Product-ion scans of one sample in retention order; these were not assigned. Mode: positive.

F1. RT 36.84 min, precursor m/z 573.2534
119.082 2
133.088 3
227.106 1
253.100 2
271.115 5
325.127 2
343.136 38
344.143 7
345.144 1
414.186 1
485.193 2
501.227 13
502.231 7
573.252 100

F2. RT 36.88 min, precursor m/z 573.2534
133.095 1
149.093 1
271.112 3
272.120 2
325.120 2
326.127 2
343.135 24
344.143 4
345.141 2
485.201 2
501.231 13
502.229 5
503.235 2
573.252 100

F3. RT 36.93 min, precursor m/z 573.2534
101.063 1
109.105 1
133.089 1
253.109 1
271.116 4
289.115 1
325.125 2
343.136 30
344.141 7
413.165 1
485.200 1
501.231 11
502.225 4
573.252 100

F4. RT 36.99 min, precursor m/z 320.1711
100.048 100
101.049 9
105.072 14
123.083 10
124.114 8
133.064 14
133.098 13
137.094 15
161.088 8
163.011 11
195.124 12
208.071 9
265.091 10
266.164 7

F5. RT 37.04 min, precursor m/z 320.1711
100.049 100
101.051 18
107.085 11
120.076 8
123.118 27
128.056 7
135.074 12
145.098 8
163.073 19
165.057 8
193.084 8
225.106 14
237.121 12
248.142 11

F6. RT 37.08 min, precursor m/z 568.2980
100.047 100
101.051 15
105.068 5
117.094 4
133.087 15
143.073 4
145.068 5
171.083 3
257.115 4
271.106 3
314.357 3
323.194 4
325.135 3
327.145 4

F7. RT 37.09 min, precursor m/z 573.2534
109.104 2
241.183 1
253.105 2
271.112 5
283.200 1
313.276 1
325.128 2
343.137 26
344.141 6
345.144 2
485.199 1
501.233 15
502.235 6
573.253 100

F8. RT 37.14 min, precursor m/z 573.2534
123.116 1
171.117 1
253.106 2
271.117 4
325.125 3
326.136 1
343.136 25
344.143 5
485.206 1
501.234 11
502.231 3
503.233 1
535.410 2
573.253 100

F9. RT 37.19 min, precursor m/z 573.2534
100.048 1
115.073 1
123.115 1
231.170 2
253.104 2
271.112 5
325.129 5
326.127 1
343.138 31
344.140 5
485.205 2
501.233 15
502.237 5
573.254 100

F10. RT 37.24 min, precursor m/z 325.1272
105.038 18
107.084 81
109.103 100
111.051 17
114.091 22
119.084 36
137.022 13
142.076 13
152.107 56
161.097 13
181.085 28
204.096 32
215.022 13
245.102 34

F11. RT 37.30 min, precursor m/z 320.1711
100.048 100
101.033 45
103.049 26
105.072 22
107.049 22
107.082 44
117.065 23
125.057 24
139.077 25
142.075 32
144.061 32
154.078 22
155.081 18
208.182 52

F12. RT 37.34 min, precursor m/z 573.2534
121.096 1
184.069 1
217.082 1
253.104 2
271.113 6
289.134 1
325.132 4
343.136 31
344.138 7
345.138 1
485.203 2
501.229 13
502.240 3
573.253 100

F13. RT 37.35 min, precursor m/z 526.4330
109.101 16
117.080 15
131.076 21
133.086 100
134.095 19
147.076 14
162.134 13
182.110 12
187.114 54
195.118 15
221.137 13
225.122 14
314.154 15
465.230 16

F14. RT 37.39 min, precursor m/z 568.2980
100.048 100
101.051 13
110.057 6
115.078 11
128.113 5
130.078 6
133.087 54
145.095 5
179.078 4
235.146 6
311.302 4
321.128 4
325.131 5
411.326 6

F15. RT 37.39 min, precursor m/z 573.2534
115.074 2
117.095 1
123.043 2
131.080 2
135.116 2
271.117 7
325.130 4
343.139 35
344.140 8
485.203 1
501.231 17
502.228 7
535.413 1
573.253 100

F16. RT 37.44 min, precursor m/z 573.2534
147.113 2
177.104 1
227.092 1
253.108 1
271.114 2
325.125 5
343.136 41
344.139 6
485.199 4
501.227 18
502.229 6
503.246 2
573.253 100

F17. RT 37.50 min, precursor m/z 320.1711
100.049 100
109.028 13
120.081 11
121.032 11
125.063 25
126.067 12
146.118 7
147.080 27
149.020 9
171.064 10
172.067 8
192.971 7
193.138 7
196.070 10

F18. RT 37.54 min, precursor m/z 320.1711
100.048 100
101.058 10
111.044 20
118.993 9
121.098 40
125.062 31
128.913 9
149.025 18
151.033 18
162.948 12
165.072 10
173.064 16
224.047 7
291.161 16

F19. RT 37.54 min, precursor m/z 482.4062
101.060 100
109.105 94
133.088 93
134.101 37
143.083 46
161.091 46
161.133 38
171.083 38
177.113 49
187.111 65
197.127 74
203.145 58
215.140 39
271.210 41

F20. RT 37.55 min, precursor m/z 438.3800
100.990 42
117.066 43
121.103 75
128.057 43
133.085 75
138.086 34
145.102 59
147.108 46
201.159 100
203.103 43
215.190 36
225.148 48
263.171 72
295.152 64

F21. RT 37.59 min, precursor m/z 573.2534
100.048 2
137.098 2
271.113 7
325.126 7
343.137 29
344.144 6
345.149 2
346.139 2
413.181 3
457.196 2
485.188 3
501.230 14
502.234 5
573.252 100

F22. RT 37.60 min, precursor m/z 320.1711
100.047 60
100.077 9
100.988 38
109.103 58
110.972 20
121.029 15
125.062 43
129.071 27
132.909 8
145.103 16
149.024 100
167.081 12
175.006 38
233.018 7

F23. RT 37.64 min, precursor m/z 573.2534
107.083 2
119.081 2
253.105 2
271.113 5
325.129 3
343.134 35
344.138 5
353.301 2
413.178 2
486.191 2
501.234 17
502.235 4
503.228 1
573.251 100

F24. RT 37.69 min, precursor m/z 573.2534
133.098 3
174.070 3
243.178 3
253.105 5
271.120 4
272.118 3
325.123 5
326.128 3
343.134 45
344.140 9
485.201 3
501.233 19
502.237 3
573.251 100

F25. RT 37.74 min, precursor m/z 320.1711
100.049 100
100.889 15
101.055 20
107.086 10
109.062 25
121.027 13
121.094 9
125.056 24
133.100 19
134.026 12
149.021 27
160.125 9
162.137 9
213.054 15

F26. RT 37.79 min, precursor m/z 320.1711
100.047 100
108.980 7
123.077 14
125.061 8
137.047 19
140.915 17
154.912 10
171.071 23
175.011 8
177.897 8
189.070 10
206.916 7
231.181 15
236.983 19

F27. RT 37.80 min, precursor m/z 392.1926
100.046 70
101.049 42
107.088 57
119.079 35
123.082 21
133.092 50
138.006 40
149.026 100
150.029 33
156.087 21
161.072 23
216.089 28
230.048 43
297.163 31

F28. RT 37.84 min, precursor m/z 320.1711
100.047 100
101.051 8
101.950 8
103.957 8
109.103 11
111.097 11
118.921 13
124.958 14
149.021 14
157.098 8
171.067 8
203.081 9
244.978 9
287.161 8

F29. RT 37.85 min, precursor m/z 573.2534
106.074 4
109.100 4
111.046 4
129.064 2
193.098 4
243.131 2
253.104 2
315.164 4
343.137 27
344.131 7
384.905 2
501.239 12
502.230 6
573.251 100

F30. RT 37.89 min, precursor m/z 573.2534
100.044 3
105.054 4
145.010 3
226.108 4
271.113 13
297.096 3
325.118 5
343.136 23
344.145 4
432.231 4
501.229 11
502.231 13
503.238 4
573.255 100

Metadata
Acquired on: 6530 QTOF
Sample: run type: blank
Title: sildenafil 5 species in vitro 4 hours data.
